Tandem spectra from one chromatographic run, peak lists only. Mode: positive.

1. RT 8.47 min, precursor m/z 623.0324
mz,Rel. Int.
331.9534,12
393.9692,23
413.9788,15
415.9734,15
455.9883,18
475.9934,24
477.9894,41
540.0067,100
558.0171,30
623.0325,89

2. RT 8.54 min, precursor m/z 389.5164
mz,Rel. Int.
149.0238,9
167.0536,15
169.0311,9
171.0135,16
223.0632,25
225.0420,100
226.0464,18
227.0398,14
283.0283,11
299.0616,34

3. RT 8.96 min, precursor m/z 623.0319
mz,Rel. Int.
331.9535,13
393.9704,22
413.9757,12
415.9703,13
455.9866,18
475.9940,23
477.9890,40
540.0057,100
558.0159,31
623.0316,90

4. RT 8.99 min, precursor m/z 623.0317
mz,Rel. Int.
393.9698,21
413.9763,16
415.9716,16
455.9865,23
475.9940,24
477.9892,42
540.0060,100
541.0077,12
558.0175,35
623.0327,94

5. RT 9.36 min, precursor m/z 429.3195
mz,Rel. Int.
109.0996,5
155.0142,5
171.0148,21
172.0139,4
182.1302,6
258.0750,4
299.1280,4
387.1877,9
388.1774,4
429.3193,100

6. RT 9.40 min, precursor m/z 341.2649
mz,Rel. Int.
111.0441,7
121.0996,11
123.0095,6
281.1438,5
294.1729,8
312.1532,6
339.2276,9
341.2660,100

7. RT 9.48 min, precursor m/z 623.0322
mz,Rel. Int.
393.9689,19
413.9767,14
415.9716,13
455.9872,16
475.9927,20
477.9887,36
540.0053,96
541.0079,12
558.0159,31
623.0315,100

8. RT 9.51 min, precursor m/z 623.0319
mz,Rel. Int.
393.9706,20
413.9780,13
415.9724,14
455.9858,20
475.9941,21
477.9892,38
540.0062,100
541.0089,12
558.0172,32
623.0328,88

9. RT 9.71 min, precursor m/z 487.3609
mz,Rel. Int.
123.0755,4
140.1109,5
178.0500,5
212.0214,4
214.9827,7
294.2216,4
344.9784,4
426.3467,4
444.3516,17
487.3606,100

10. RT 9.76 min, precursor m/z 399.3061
mz,Rel. Int.
121.1033,7
170.0459,4
204.9838,4
206.1190,5
213.0533,5
229.0477,5
235.1252,4
336.2286,12
397.1791,4
399.3082,100

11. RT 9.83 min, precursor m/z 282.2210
mz,Rel. Int.
134.0959,76
135.1003,5
168.1045,4
181.0441,4
210.1279,6
211.1320,14
238.1106,4
282.2222,100

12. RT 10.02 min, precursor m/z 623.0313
mz,Rel. Int.
331.9539,13
393.9699,24
413.9759,14
415.9718,14
455.9873,22
475.9940,23
477.9899,41
540.0058,100
558.0161,35
623.0319,97

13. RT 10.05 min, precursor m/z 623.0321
mz,Rel. Int.
331.9536,12
393.9699,21
413.9780,13
415.9727,13
455.9879,20
475.9939,24
477.9889,40
540.0063,100
558.0164,32
623.0315,99

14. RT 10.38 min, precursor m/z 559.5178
mz,Rel. Int.
150.0867,3
161.1403,4
194.1627,5
201.1651,4
291.0447,4
559.5182,100

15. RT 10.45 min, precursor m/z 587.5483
mz,Rel. Int.
123.1157,5
153.1305,5
171.9880,5
176.0877,5
231.0382,4
393.9648,5
456.0007,9
558.0170,23
586.0411,9
587.5496,100

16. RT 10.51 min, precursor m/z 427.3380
mz,Rel. Int.
97.0631,7
165.1605,8
168.1004,9
171.0143,7
195.9701,8
223.0959,10
237.1049,9
337.1628,6
425.2762,14
427.3397,100

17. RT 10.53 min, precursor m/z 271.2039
mz,Rel. Int.
140.1073,20
167.1156,27
168.1036,36
169.0838,20
179.1149,8
207.1492,32
225.1597,100
226.1454,57
230.1415,8
254.2505,13

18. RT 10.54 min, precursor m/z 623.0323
mz,Rel. Int.
393.9706,23
413.9778,13
415.9726,14
455.9872,21
475.9935,24
477.9907,39
540.0064,100
541.0079,13
558.0175,33
623.0313,91

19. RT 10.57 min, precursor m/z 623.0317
mz,Rel. Int.
331.9532,12
393.9701,22
413.9755,18
415.9727,16
455.9880,21
475.9930,28
477.9896,38
540.0048,100
558.0157,33
623.0312,88

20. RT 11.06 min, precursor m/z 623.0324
mz,Rel. Int.
331.9543,12
393.9698,23
413.9756,14
415.9725,18
455.9873,25
475.9934,21
477.9889,37
540.0060,100
558.0175,36
623.0327,93

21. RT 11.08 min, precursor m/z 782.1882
mz,Rel. Int.
167.0527,22
301.0606,34
302.0578,23
355.0756,39
356.0697,28
357.0685,48
358.0688,28
361.0276,22
362.0283,23
782.1908,100

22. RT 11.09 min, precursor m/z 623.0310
mz,Rel. Int.
331.9532,13
393.9688,26
413.9801,16
415.9715,18
455.9885,21
475.9929,29
477.9897,37
540.0067,100
558.0164,33
623.0330,98

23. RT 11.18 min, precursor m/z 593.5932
mz,Rel. Int.
193.0817,7
197.1252,10
215.1063,6
226.0681,6
282.2840,8
309.3152,12
310.3095,100
311.3080,19
327.3393,24
345.1590,6

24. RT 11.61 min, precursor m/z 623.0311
mz,Rel. Int.
351.9598,12
393.9696,24
413.9755,16
415.9732,15
455.9852,20
475.9923,18
477.9890,31
540.0043,100
558.0153,36
623.0309,76

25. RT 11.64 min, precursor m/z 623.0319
mz,Rel. Int.
331.9583,9
351.9608,10
393.9741,17
415.9727,16
455.9856,16
475.9924,18
477.9949,28
540.0075,97
558.0158,27
623.0335,100

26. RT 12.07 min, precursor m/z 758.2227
mz,Rel. Int.
167.0548,55
225.0427,22
239.0946,49
299.0619,100
300.0620,23
355.0702,21
359.0275,55
360.0302,17
415.0356,27
429.0872,18

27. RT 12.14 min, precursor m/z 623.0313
mz,Rel. Int.
351.9594,16
393.9694,14
415.9715,16
455.9855,18
475.9935,26
477.9893,19
540.0062,100
540.9935,12
558.0119,28
623.0333,67

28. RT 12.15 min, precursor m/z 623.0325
mz,Rel. Int.
331.9459,12
351.9662,14
393.9713,17
413.9781,18
415.9742,17
475.9900,25
477.9876,47
540.0041,63
558.0140,19
623.0301,100

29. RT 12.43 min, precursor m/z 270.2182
mz,Rel. Int.
126.0904,13
140.1032,15
167.1182,19
168.1003,51
169.0882,34
207.1503,29
224.1294,19
225.1599,100
226.1442,64
270.2159,18

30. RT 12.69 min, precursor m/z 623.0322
mz,Rel. Int.
393.9748,45
413.9806,25
415.9710,31
455.9891,15
457.9928,14
475.9925,15
477.9919,32
540.0081,90
558.0132,30
623.0333,100

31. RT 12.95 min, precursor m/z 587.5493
mz,Rel. Int.
238.1612,3
264.0495,3
310.2934,3
330.1019,3
351.1777,3
373.2160,3
405.1858,3
584.2747,3
585.4537,4
587.5486,100

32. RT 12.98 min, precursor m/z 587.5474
mz,Rel. Int.
163.0882,3
165.0189,3
517.0186,3
585.3653,3
587.5471,100

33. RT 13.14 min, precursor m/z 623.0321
mz,Rel. Int.
331.9534,9
393.9686,24
413.9751,14
415.9712,11
455.9854,18
475.9945,23
477.9894,37
540.0061,100
558.0184,34
623.0312,98

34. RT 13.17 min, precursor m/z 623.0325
mz,Rel. Int.
331.9553,11
393.9720,21
413.9778,17
415.9739,13
455.9869,18
475.9936,24
477.9908,34
540.0073,100
558.0166,31
623.0325,97

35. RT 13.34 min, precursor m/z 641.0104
mz,Rel. Int.
188.0833,42
290.0018,37
325.2273,36
404.3669,35
520.9780,42
539.0137,36
602.0341,84
607.1312,39
622.0323,100
623.0369,59

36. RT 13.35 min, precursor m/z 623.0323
mz,Rel. Int.
393.9701,23
413.9774,14
415.9732,14
455.9865,21
475.9946,22
477.9895,37
540.0068,99
541.0092,12
558.0168,34
623.0328,100

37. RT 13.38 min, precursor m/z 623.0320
mz,Rel. Int.
331.9543,13
393.9698,22
413.9768,16
415.9722,13
455.9887,19
475.9943,24
477.9904,40
540.0058,100
558.0169,34
623.0325,97

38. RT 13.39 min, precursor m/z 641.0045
mz,Rel. Int.
244.1293,35
373.9658,30
428.8400,25
464.8181,30
568.0071,28
582.0159,45
602.0142,100
603.0213,50
622.0221,57
623.0323,27

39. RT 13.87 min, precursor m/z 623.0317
mz,Rel. Int.
393.9702,23
413.9764,16
415.9722,15
455.9880,21
475.9930,24
477.9890,38
540.0059,100
541.0084,13
558.0168,35
623.0322,95

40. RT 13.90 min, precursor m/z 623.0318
mz,Rel. Int.
393.9709,20
413.9768,17
415.9737,14
455.9876,19
475.9931,23
477.9900,41
540.0064,100
541.0099,12
558.0166,33
623.0322,94

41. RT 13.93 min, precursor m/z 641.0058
mz,Rel. Int.
201.1243,9
205.1265,8
457.8553,9
477.9848,9
542.6027,7
602.0218,100
603.0258,15
622.0192,15
631.0097,8
637.9805,14

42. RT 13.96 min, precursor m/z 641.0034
mz,Rel. Int.
140.0667,18
260.9930,18
286.9297,18
540.0040,24
582.0214,22
602.0284,100
603.0350,39
622.0333,28
623.0692,18
637.9608,20

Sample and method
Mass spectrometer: maXis
Sample: extract: methanol (100%); run type: standard
Study: C.acnes and S.aureus BHI coculture
